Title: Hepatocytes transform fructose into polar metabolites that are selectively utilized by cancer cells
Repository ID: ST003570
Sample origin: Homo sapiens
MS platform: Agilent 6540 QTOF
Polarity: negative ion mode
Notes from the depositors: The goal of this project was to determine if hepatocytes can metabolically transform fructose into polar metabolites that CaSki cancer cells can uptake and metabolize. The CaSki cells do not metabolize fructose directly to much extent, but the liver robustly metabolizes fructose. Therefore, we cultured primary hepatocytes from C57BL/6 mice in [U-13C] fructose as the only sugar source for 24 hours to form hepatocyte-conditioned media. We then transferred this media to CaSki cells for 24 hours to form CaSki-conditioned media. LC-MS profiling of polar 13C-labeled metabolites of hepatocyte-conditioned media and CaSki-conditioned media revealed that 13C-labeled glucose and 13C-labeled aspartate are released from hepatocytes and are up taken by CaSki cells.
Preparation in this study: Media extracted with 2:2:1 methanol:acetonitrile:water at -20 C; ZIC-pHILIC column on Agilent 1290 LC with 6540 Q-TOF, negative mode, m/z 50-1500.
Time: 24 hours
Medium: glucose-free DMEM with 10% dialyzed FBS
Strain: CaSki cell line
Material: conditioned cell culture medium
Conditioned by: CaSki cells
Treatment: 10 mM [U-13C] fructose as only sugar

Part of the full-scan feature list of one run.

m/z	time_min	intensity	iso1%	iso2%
58.029	20.99	5.8e2	-	-
860.708	20.99	5.8e2	-	-
180.992	21.00	8.1e2	-	-
852.722	21.00	7.3e2	-	-
280.990	21.00	7.2e2	-	-
1078.654	21.00	6.7e2	-	-
1177.956	21.00	5.6e2	-	-
284.267	21.02	1.0e3	-	-
792.751	21.02	9.6e2	-	-
1117.653	21.02	9.5e2	-	-
444.973	21.02	7.0e2	-	-
196.866	21.02	6.5e2	-	-
294.185	21.02	6.0e2	-	-
888.042	21.02	5.9e2	-	-
1143.111	21.02	5.7e2	-	-
580.317	21.04	1.3e3	-	-
107.935	21.04	9.3e2	-	-
923.370	21.04	6.3e2	-	-
878.718	21.05	8.0e2	-	-
449.862	21.05	6.6e2	-	-
825.047	21.07	1.4e3	-	-
931.355	21.07	8.2e2	-	-
790.082	21.07	7.8e2	-	-
330.911	21.07	7.2e2	-	-
273.064	21.07	6.6e2	-	-
536.819	21.07	6.5e2	-	-
803.063	21.07	6.5e2	-	-
1205.609	21.07	6.2e2	-	-
1275.088	21.07	5.7e2	-	-
696.776	21.09	1.0e3	-	-
1071.981	21.09	1.0e3	-	-
1258.582	21.09	6.5e2	-	-
417.848	21.10	5.4e2	-	-
739.767	21.12	1.4e3	-	-
1049.993	21.12	1.1e3	-	-
803.078	21.12	9.3e2	-	-
1155.953	21.12	7.0e2	-	-
1213.273	21.12	5.8e2	-	-
898.211	21.14	1.1e3	-	-
343.900	21.14	1.1e3	-	-
